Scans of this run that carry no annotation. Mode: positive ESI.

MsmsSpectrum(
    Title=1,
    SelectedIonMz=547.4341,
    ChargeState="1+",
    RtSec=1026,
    MZ=np.array([101.9360, 148.0644, 148.0694, 148.0746, 148.0800, 148.0853, 148.0904, 148.0956, 148.1010, 148.1055, 205.0553, 211.9837, 442.8684, 452.4872, 469.0870, 540.3806, 545.8979, 547.4340]),
    rel_int=np.array([28, 56, 89, 82, 125, 102, 76, 65, 41, 41, 28, 30, 30, 33, 33, 30, 32, 999])
)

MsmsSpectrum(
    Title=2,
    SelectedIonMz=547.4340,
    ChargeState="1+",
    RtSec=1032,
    MZ=np.array([79.9803, 82.9629, 112.9605, 131.8643, 148.0578, 148.0629, 148.0679, 148.0735, 148.0785, 148.0840, 148.0892, 148.0944, 148.0995, 148.1044, 156.1794, 226.7496, 292.3263, 295.3609, 322.7103, 358.3008, 471.1010, 547.4338]),
    rel_int=np.array([35, 37, 38, 43, 56, 77, 81, 78, 167, 170, 110, 105, 65, 49, 39, 41, 38, 39, 41, 44, 44, 999])
)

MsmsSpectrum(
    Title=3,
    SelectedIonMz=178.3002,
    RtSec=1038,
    MZ=np.array([134.0965, 149.1199, 163.1358, 170.8644]),
    rel_int=np.array([999, 540, 239, 181])
)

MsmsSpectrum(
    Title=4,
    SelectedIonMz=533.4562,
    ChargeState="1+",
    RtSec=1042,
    MZ=np.array([96.1122, 133.9168, 148.0645, 148.0702, 148.0755, 148.0811, 148.0867, 148.0915, 148.0976, 148.1029, 148.1128, 148.1179, 236.0861, 281.9934, 301.7674, 420.9752, 515.6887, 533.4544]),
    rel_int=np.array([44, 45, 84, 116, 163, 210, 138, 105, 69, 49, 55, 53, 45, 45, 53, 47, 48, 999])
)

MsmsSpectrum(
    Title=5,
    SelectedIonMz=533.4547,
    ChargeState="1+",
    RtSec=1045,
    MZ=np.array([84.1160, 95.1191, 99.0598, 129.1211, 131.8423, 138.0339, 148.0429, 148.0523, 148.0669, 148.0719, 148.0769, 148.0823, 148.0874, 148.0926, 148.0975, 148.1023, 148.1068, 152.9223, 161.1818, 164.7977, 181.8398, 191.9732, 199.0044, 214.2291, 291.0864, 346.3212, 348.0767, 454.1870, 473.1127, 482.5123, 515.5613, 533.4544]),
    rel_int=np.array([58, 60, 67, 48, 59, 48, 57, 68, 131, 149, 245, 237, 169, 174, 114, 106, 74, 66, 63, 54, 50, 55, 58, 57, 57, 67, 63, 63, 57, 57, 62, 999])
)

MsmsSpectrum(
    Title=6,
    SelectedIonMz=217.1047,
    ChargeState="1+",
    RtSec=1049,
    MZ=np.array([65.8850, 88.1068, 108.8976, 140.9730, 146.0265, 148.0811, 153.1691, 157.9785, 217.1047]),
    rel_int=np.array([35, 34, 44, 34, 37, 186, 35, 39, 999])
)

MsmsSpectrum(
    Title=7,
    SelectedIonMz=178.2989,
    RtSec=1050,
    MZ=np.array([62.9937, 78.0847, 99.8602, 106.1311, 118.1030, 134.0964, 135.1043, 149.1199, 163.1355]),
    rel_int=np.array([143, 112, 129, 125, 122, 999, 184, 422, 181])
)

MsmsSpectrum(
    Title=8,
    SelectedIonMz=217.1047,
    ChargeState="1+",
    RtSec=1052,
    MZ=np.array([59.4788, 59.4802, 62.7193, 75.1559, 76.3640, 85.6014, 94.3261, 94.6835, 96.4168, 102.4392, 113.5548, 117.1073, 127.2529, 141.6607, 173.9007, 178.2958, 178.3021, 198.2971, 217.1047]),
    rel_int=np.array([62, 63, 58, 58, 58, 54, 56, 63, 75, 55, 53, 56, 53, 59, 62, 108, 282, 61, 999])
)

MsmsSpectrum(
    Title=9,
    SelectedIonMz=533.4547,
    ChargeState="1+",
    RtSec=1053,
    MZ=np.array([99.8539, 101.9524, 120.8483, 166.0278, 175.9036, 298.2743, 456.7620, 533.4544]),
    rel_int=np.array([70, 80, 75, 71, 74, 71, 93, 999])
)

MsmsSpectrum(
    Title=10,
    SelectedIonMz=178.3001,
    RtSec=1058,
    MZ=np.array([63.9318, 121.0885, 122.9749, 134.0963, 134.1657, 147.9861, 148.0530, 148.0576, 148.0626, 148.0678, 148.0725, 148.0774, 148.0829, 148.0879, 148.0931, 148.0981, 148.1031, 148.1125, 149.1198, 163.1359]),
    rel_int=np.array([114, 178, 108, 999, 101, 101, 106, 116, 145, 202, 300, 483, 454, 300, 306, 168, 145, 110, 384, 109])
)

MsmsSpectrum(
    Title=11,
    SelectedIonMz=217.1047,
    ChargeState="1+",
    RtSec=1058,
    MZ=np.array([61.9715, 70.0082, 74.9597, 82.9023, 142.8330, 165.9902, 217.1046]),
    rel_int=np.array([46, 51, 48, 45, 46, 55, 999])
)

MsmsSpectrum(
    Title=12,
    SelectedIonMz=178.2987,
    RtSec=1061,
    MZ=np.array([57.9949, 83.8773, 87.8800, 110.0695, 110.0919, 121.0885, 134.0963, 149.1199, 163.1358, 172.8421]),
    rel_int=np.array([120, 126, 150, 134, 113, 221, 999, 505, 160, 126])
)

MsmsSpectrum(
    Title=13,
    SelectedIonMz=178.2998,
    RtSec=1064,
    MZ=np.array([121.0887, 134.0963, 136.1409, 149.1200]),
    rel_int=np.array([296, 999, 269, 656])
)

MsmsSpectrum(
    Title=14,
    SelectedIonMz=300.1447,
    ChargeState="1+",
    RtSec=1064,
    MZ=np.array([60.0284, 71.9057, 71.9072, 81.8951, 93.0572, 106.0651, 130.0898, 153.1746, 156.1567, 198.0084, 241.0340, 279.2154, 300.1447]),
    rel_int=np.array([38, 43, 41, 40, 68, 250, 42, 40, 45, 44, 41, 52, 999])
)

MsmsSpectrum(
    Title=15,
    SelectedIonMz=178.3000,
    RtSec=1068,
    MZ=np.array([134.0963, 149.1199, 163.1355]),
    rel_int=np.array([999, 292, 218])
)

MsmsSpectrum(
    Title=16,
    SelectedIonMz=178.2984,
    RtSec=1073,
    MZ=np.array([91.9225, 121.0884, 134.0964, 149.1199, 153.9248, 169.8596]),
    rel_int=np.array([160, 185, 999, 545, 171, 214])
)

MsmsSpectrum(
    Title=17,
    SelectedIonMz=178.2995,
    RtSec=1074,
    MZ=np.array([50.9934, 55.0752, 64.9392, 83.8768, 121.0887, 133.0372, 134.0964, 149.1199, 155.0878, 161.2103, 163.1358]),
    rel_int=np.array([155, 156, 134, 140, 183, 134, 999, 534, 182, 145, 167])
)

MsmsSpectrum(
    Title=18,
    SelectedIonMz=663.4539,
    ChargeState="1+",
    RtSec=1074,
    MZ=np.array([102.0842, 148.0575, 148.0625, 148.0679, 148.0736, 148.0786, 148.0844, 148.0897, 148.0948, 148.1060, 148.1207, 148.1261, 171.0060, 206.0191, 222.7796, 251.0463, 310.8111, 327.0783, 383.1409, 439.2036, 494.0525, 494.0840, 495.2662, 551.3293, 607.3914, 663.4542]),
    rel_int=np.array([37, 43, 48, 52, 77, 153, 146, 98, 78, 53, 42, 38, 40, 42, 44, 50, 45, 569, 234, 306, 47, 42, 999, 393, 507, 405])
)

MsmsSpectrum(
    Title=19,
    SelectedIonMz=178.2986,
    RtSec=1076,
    MZ=np.array([57.0610, 75.1042, 121.0885, 127.1092, 134.0964, 149.1199, 171.8766]),
    rel_int=np.array([169, 131, 286, 144, 999, 422, 159])
)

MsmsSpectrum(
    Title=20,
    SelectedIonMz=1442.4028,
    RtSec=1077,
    MZ=np.array([154.1590, 181.8784, 299.3556, 355.0706, 362.1304, 499.8877, 551.1429, 778.4560, 829.4362, 850.6581, 946.7456, 1239.3297, 1309.2058, 1442.4155]),
    rel_int=np.array([279, 273, 296, 999, 301, 310, 297, 314, 320, 369, 338, 394, 361, 355])
)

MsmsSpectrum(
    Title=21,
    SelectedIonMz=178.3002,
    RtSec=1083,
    MZ=np.array([51.9525, 65.0326, 93.9649, 121.0886, 124.8687, 134.0963, 144.9467, 148.0594, 148.0648, 148.0698, 148.0748, 148.0802, 148.0855, 148.0906, 148.0959, 148.1007, 149.1199, 163.1356]),
    rel_int=np.array([130, 123, 134, 225, 147, 999, 137, 169, 240, 340, 466, 685, 431, 374, 244, 164, 356, 230])
)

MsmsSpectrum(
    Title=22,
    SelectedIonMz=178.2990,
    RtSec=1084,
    MZ=np.array([50.0070, 72.0642, 134.0964, 148.0432, 148.0784, 149.1199, 154.8972, 163.1355]),
    rel_int=np.array([153, 167, 999, 190, 724, 305, 180, 184])
)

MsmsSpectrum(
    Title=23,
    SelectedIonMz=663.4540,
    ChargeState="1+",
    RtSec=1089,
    MZ=np.array([143.0692, 163.1894, 215.9868, 327.0780, 338.7442, 357.2332, 383.1418, 403.8250, 407.7399, 439.2038, 495.2660, 551.3291, 607.3917, 637.4738, 643.3817, 663.4540]),
    rel_int=np.array([81, 78, 82, 859, 76, 85, 241, 83, 85, 389, 999, 597, 966, 97, 91, 773])
)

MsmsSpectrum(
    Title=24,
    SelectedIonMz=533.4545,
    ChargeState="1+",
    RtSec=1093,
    MZ=np.array([107.8683, 147.1736, 164.0950, 203.1859, 212.9672, 342.0705, 533.4545]),
    rel_int=np.array([94, 100, 79, 90, 105, 95, 999])
)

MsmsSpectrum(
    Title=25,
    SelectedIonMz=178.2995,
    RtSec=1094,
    MZ=np.array([62.0575, 134.0964, 149.1199, 163.1355]),
    rel_int=np.array([133, 999, 351, 186])
)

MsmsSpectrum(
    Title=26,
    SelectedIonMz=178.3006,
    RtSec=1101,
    MZ=np.array([77.9759, 88.9956, 118.0178, 121.0887, 134.0965, 148.0792, 149.1201]),
    rel_int=np.array([121, 136, 133, 134, 999, 688, 321])
)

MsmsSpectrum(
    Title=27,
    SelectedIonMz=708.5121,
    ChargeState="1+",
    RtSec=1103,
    MZ=np.array([166.0134, 191.0712, 191.1498, 302.8186, 345.3537, 374.1632, 394.8502, 495.2696, 551.3317, 607.3931, 663.4571]),
    rel_int=np.array([289, 305, 346, 321, 275, 277, 313, 990, 480, 465, 999])
)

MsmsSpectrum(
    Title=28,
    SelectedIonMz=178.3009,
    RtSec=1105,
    MZ=np.array([72.0998, 102.9197, 103.0292, 109.0860, 134.0964, 137.1564, 139.1298, 149.1198]),
    rel_int=np.array([130, 119, 124, 129, 999, 150, 136, 540])
)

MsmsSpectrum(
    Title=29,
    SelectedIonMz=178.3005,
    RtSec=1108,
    MZ=np.array([67.9398, 73.9179, 76.0583, 85.8876, 121.0884, 134.0931, 134.0964, 144.9334, 149.1199, 163.1352]),
    rel_int=np.array([122, 109, 111, 111, 159, 144, 999, 116, 378, 140])
)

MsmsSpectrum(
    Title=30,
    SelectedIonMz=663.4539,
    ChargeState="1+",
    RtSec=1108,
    MZ=np.array([89.0666, 90.0831, 98.9966, 117.0423, 216.8102, 300.9934, 327.0782, 357.9836, 383.1412, 395.1913, 439.2036, 442.2189, 472.9281, 495.2660, 497.5214, 519.0729, 533.3652, 551.3292, 607.3911, 654.9357, 663.4539]),
    rel_int=np.array([55, 52, 54, 50, 54, 52, 751, 53, 262, 49, 377, 48, 59, 999, 52, 51, 48, 557, 836, 47, 715])
)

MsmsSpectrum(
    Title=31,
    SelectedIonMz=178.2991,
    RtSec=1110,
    MZ=np.array([92.0826, 121.0886, 134.0964, 143.1862, 148.0611, 148.0664, 148.0715, 148.0767, 148.0824, 148.0878, 148.0933, 148.0984, 148.1033, 149.1200, 151.0912, 168.1631]),
    rel_int=np.array([175, 186, 999, 131, 196, 273, 446, 493, 595, 333, 414, 280, 188, 260, 140, 145])
)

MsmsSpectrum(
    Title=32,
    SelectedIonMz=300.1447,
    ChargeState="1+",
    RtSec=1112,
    MZ=np.array([59.0638, 106.0651, 220.1901, 237.1738, 300.1447]),
    rel_int=np.array([35, 166, 44, 35, 999])
)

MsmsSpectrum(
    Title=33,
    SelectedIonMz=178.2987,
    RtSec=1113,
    MZ=np.array([134.0963, 146.0205, 148.0799, 149.1199, 163.1354]),
    rel_int=np.array([999, 156, 252, 471, 233])
)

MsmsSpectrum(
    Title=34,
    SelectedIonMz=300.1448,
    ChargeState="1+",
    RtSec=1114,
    MZ=np.array([71.0061, 106.0650, 162.1131, 208.0528, 300.1447]),
    rel_int=np.array([34, 163, 32, 31, 999])
)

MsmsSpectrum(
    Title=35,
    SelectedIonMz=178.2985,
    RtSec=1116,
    MZ=np.array([100.0908, 117.1323, 121.0883, 134.0764, 134.0964, 149.1200, 159.0262]),
    rel_int=np.array([179, 168, 212, 187, 999, 387, 178])
)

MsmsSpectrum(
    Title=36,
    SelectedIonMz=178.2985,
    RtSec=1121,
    MZ=np.array([97.0619, 121.0243, 121.0885, 134.0964, 135.1044, 149.1199, 163.1357]),
    rel_int=np.array([121, 136, 339, 999, 215, 455, 132])
)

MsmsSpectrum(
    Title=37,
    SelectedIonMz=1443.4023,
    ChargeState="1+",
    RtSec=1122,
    MZ=np.array([136.0743, 148.0815, 157.1302, 160.1051, 166.1202, 174.2135, 211.8422, 318.8754, 338.7374, 349.7562, 373.3019, 473.0983, 547.8680, 639.0244, 1075.5771, 1222.0537]),
    rel_int=np.array([566, 902, 724, 652, 744, 818, 700, 874, 835, 921, 927, 773, 999, 997, 903, 966])
)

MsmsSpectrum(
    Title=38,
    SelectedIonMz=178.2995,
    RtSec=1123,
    MZ=np.array([50.0058, 61.9942, 64.9652, 71.8926, 105.9852, 109.1252, 121.0886, 125.8850, 134.0963, 149.1198, 163.1353]),
    rel_int=np.array([159, 166, 173, 182, 212, 183, 307, 187, 999, 563, 202])
)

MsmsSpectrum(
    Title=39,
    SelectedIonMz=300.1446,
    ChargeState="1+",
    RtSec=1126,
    MZ=np.array([61.9051, 93.0571, 100.0289, 106.0414, 106.0650, 148.0641, 148.0689, 148.0740, 148.0792, 148.0845, 148.0894, 148.0946, 148.0995, 148.1044, 196.8011, 241.1186, 241.8345, 249.0002, 270.0497, 289.9050, 300.1445]),
    rel_int=np.array([60, 78, 56, 78, 312, 92, 133, 163, 281, 226, 169, 103, 77, 63, 64, 57, 59, 59, 54, 55, 999])
)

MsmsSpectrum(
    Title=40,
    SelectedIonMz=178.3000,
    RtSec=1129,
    MZ=np.array([77.9036, 134.0963, 155.8891]),
    rel_int=np.array([303, 999, 355])
)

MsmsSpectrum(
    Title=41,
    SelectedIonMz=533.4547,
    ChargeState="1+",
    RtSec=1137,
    MZ=np.array([80.0513, 176.0368, 182.8557, 185.1547, 222.2711, 396.4449, 533.4545]),
    rel_int=np.array([57, 57, 48, 47, 59, 59, 999])
)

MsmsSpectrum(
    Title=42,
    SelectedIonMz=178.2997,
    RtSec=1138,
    MZ=np.array([59.9984, 60.0807, 63.0784, 93.9036, 134.0966, 164.9209]),
    rel_int=np.array([293, 464, 261, 298, 999, 292])
)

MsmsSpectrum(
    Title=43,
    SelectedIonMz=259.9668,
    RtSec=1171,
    MZ=np.array([176.9739, 206.9398, 218.9400, 224.9503, 236.9503, 254.9607, 259.9662]),
    rel_int=np.array([98, 41, 27, 23, 999, 49, 134])
)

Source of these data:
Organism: Escherichia coli
MS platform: Orbitrap Fusion Lumos
Preparation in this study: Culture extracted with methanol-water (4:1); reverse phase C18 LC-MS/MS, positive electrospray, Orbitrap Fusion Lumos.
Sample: material: bacterial culture; bile acid set: conjugated (TG); genotype: expressing Bifidobacterium bile salt hydrolase; extract: methanol-water (4:1); strain: BL21(DE3); method: C18 reverse phase, positive ESI, Orbitrap Fusion Lumos; treatment: taurocholic acid and glycocholic acid
Study: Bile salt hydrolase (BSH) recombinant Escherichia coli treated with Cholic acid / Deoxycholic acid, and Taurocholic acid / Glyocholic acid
